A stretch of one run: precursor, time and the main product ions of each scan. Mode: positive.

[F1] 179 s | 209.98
88.96	47
115.97	49
116.93	67
122.95	53
124.97	60
133.98	100
134.48	30
134.94	49
140.96	68
142.99	78
152.95	34
154.95	29
156.97	42
158.97	29
161.96	36
163.96	30
176.98	84
194.91	45

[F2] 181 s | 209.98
88.95	20
97.96	23
103.95	21
111.96	23
115.97	22
120.94	22
122.95	64
124.97	44
133.98	100
134.94	46
140.96	30
142.96	22
142.98	35
158.97	56
172.97	20
176.98	37
180.06	20
181.97	20

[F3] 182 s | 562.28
131.08	47
147.12	45
221.08	81
245.10	48
271.13	46
329.15	46
372.90	48
388.90	100
397.87	43
434.51	47
435.14	43
442.66	43
478.62	56
481.75	48
497.33	47
499.83	44
507.52	43
509.75	44

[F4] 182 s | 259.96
97.99	40
124.97	45
142.99	29
153.00	26
153.57	28
154.96	26
177.90	29
182.98	26
198.92	44
199.42	28
200.56	28
200.93	43
201.44	33
208.93	34
216.93	34
218.94	45
236.95	100
254.96	40

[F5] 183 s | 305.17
129.10	100
130.09	25
166.09	23
173.13	89
194.91	24
209.09	46
226.12	47
227.89	51
241.88	23
244.13	40
244.60	22
262.14	49
263.91	23
270.42	30
273.57	23
277.92	22
294.19	27
294.96	26

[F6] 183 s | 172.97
84.96	35
106.96	33
115.97	72
116.93	50
124.97	97
125.48	34
131.94	34
132.00	51
133.98	100
134.95	56
136.94	54
138.95	46
142.97	33
143.98	36
144.97	36
152.95	42
156.97	57
172.97	41

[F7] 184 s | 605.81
199.07	92
263.10	78
296.21	78
296.72	81
312.19	100
378.88	83
383.23	95
435.86	76
468.54	88
479.82	92
488.24	84
498.26	94
506.43	80
506.47	81
512.24	78
527.17	80
544.29	79
605.82	97

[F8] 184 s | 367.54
173.09	100
239.15	84
239.90	63
240.13	73
240.20	67
242.89	62
259.54	67
269.14	62
281.34	65
286.17	73
289.09	65
294.19	84
301.91	63
305.21	71
322.54	65
322.59	75
342.12	66
342.26	63

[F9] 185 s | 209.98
88.95	51
97.96	74
106.96	80
114.10	41
116.47	42
116.93	59
117.43	38
122.95	62
124.97	46
133.98	75
137.45	44
140.96	100
142.98	81
156.98	57
158.97	92
168.93	40
176.98	71
194.91	69

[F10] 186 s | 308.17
119.05	30
120.08	28
136.08	100
152.10	22
156.11	27
165.05	54
173.13	24
184.10	20
186.11	32
201.13	28
221.17	61
223.58	22
253.17	21
256.57	20
268.18	23
270.13	20
291.70	21
300.21	32

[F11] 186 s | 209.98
106.96	22
115.97	24
120.96	38
122.95	23
133.95	23
133.98	100
138.90	23
140.96	69
146.97	23
151.99	28
158.44	25
158.97	25
162.95	22
163.96	22
172.97	38
176.98	50
179.97	22
186.93	29

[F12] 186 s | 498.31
129.10	100
130.05	38
141.07	43
172.11	39
304.17	40
310.15	37
335.37	43
336.19	39
344.08	39
348.72	37
376.31	39
380.06	43
392.55	40
394.65	43
399.25	41
411.20	43
418.87	47
491.16	40

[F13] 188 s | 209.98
98.96	38
110.97	40
115.97	54
122.95	68
124.97	44
133.98	69
134.48	46
135.94	36
140.96	65
142.99	81
143.95	39
145.95	39
158.97	100
163.96	61
170.97	45
172.98	41
174.97	42
176.98	36

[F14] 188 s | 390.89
118.09	56
120.07	48
124.09	46
129.10	100
136.08	46
143.12	51
149.03	56
152.08	57
197.94	61
215.11	42
229.16	56
232.98	41
243.15	43
247.14	46
275.14	43
326.38	42
337.51	43
368.88	48

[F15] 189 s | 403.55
129.10	100
136.08	45
154.06	46
159.08	71
170.12	80
186.12	43
225.14	59
225.62	53
228.07	43
261.13	49
261.61	47
263.82	47
288.15	69
338.53	45
346.17	47
354.65	44
356.38	46
364.70	50

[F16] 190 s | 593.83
118.08	43
229.12	100
242.14	42
247.13	66
264.11	43
279.14	95
340.68	48
397.73	43
404.84	45
427.74	47
431.27	50
461.86	46
483.33	44
506.30	42
535.30	63
543.53	42
547.58	48
593.83	67

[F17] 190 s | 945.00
128.08	69
151.95	64
168.07	100
413.17	57
437.22	56
530.23	57
599.85	53
704.63	56
711.29	62
719.18	61
726.74	67
767.26	49
791.55	68
816.35	64
822.60	67
827.92	51
895.21	74
945.01	100

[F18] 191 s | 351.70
153.57	42
159.09	55
170.06	59
233.45	43
241.06	46
250.48	54
253.14	45
255.15	42
270.89	53
275.88	54
287.65	42
294.90	65
296.64	43
297.48	45
308.65	100
309.15	73
309.64	46
331.89	43

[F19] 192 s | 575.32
187.11	18
187.15	83
187.45	18
209.09	16
215.14	32
229.15	100
230.16	51
245.08	22
267.13	18
298.16	16
343.20	58
357.19	16
421.85	17
431.24	18
441.83	19
459.74	22
474.77	20
567.30	16

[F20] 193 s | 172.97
88.95	40
97.96	38
99.04	33
102.94	33
106.96	63
116.93	31
124.98	72
125.47	35
125.99	32
127.94	36
134.94	61
138.47	31
138.95	100
142.98	95
143.99	49
150.01	54
152.95	83
156.96	94

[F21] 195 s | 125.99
58.09	6
97.96	100
104.94	53
110.98	46
116.93	46
120.94	30

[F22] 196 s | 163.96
88.95	18
96.95	14
97.96	56
97.99	14
98.46	18
106.96	41
115.97	28
116.97	14
124.98	58
125.99	14
133.98	100
134.94	20
134.98	30
136.94	14
142.03	14
142.99	38
156.96	16
163.96	17

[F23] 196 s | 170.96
116.93	48
116.95	28
117.17	16
122.46	13
124.98	26
125.90	19
131.98	22
132.97	22
133.92	38
133.98	58
134.94	100
136.08	14
136.94	20
138.95	25
142.98	33
145.95	15
152.95	57
156.96	25

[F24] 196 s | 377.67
136.08	28
233.17	29
267.85	29
292.91	39
294.90	53
300.92	34
301.14	36
303.13	30
308.89	32
310.91	32
312.91	100
327.89	31
329.89	29
330.93	33
348.47	28
353.64	34
357.42	28
368.66	47

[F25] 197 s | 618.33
162.02	75
185.15	83
213.15	79
229.12	79
257.13	75
286.13	85
370.34	84
435.48	96
472.28	100
486.24	86
487.45	91
489.17	81
514.68	84
527.36	91
539.89	79
565.29	94
583.81	88
599.29	77

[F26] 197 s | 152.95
97.99	24
113.96	44
115.97	42
116.93	100
118.93	37
119.01	19
124.98	46
132.96	27
134.10	46
134.94	56
135.10	59
136.10	42
152.95	39

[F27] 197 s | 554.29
120.08	54
129.10	100
173.13	73
189.09	59
201.12	53
222.12	30
260.09	39
270.14	40
270.17	33
318.15	45
343.10	31
347.95	31
386.99	29
403.84	52
404.49	33
412.81	30
460.62	43
508.20	31

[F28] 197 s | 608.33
110.07	50
130.11	42
136.08	46
171.15	40
173.13	89
215.14	42
216.10	53
234.11	100
282.15	41
316.20	41
370.17	43
384.20	46
420.20	43
431.23	71
436.20	50
482.56	48
508.86	46
605.97	46

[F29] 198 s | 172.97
88.95	21
115.97	25
116.93	35
124.97	65
125.98	23
130.01	24
133.98	44
134.47	22
134.52	26
134.94	100
138.95	44
145.95	23
152.95	22
154.49	21
154.96	22
156.96	54
163.97	24
172.97	42

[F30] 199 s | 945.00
126.05	32
145.05	32
155.08	31
204.09	30
367.15	32
411.20	26
424.72	26
428.30	30
528.20	32
633.30	28
680.85	27
688.70	43
750.09	26
817.48	32
865.77	36
902.57	28
944.73	30
945.00	100

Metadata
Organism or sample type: Homo sapiens
Instrument: maXis
Study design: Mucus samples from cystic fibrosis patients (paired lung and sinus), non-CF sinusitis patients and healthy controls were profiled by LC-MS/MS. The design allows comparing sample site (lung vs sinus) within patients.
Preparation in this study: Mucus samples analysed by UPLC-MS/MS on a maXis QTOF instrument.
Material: lung mucus (sputum)
Title: CF sinusitis samples
Keywords: cystic fibrosis, sinusitis, sputum
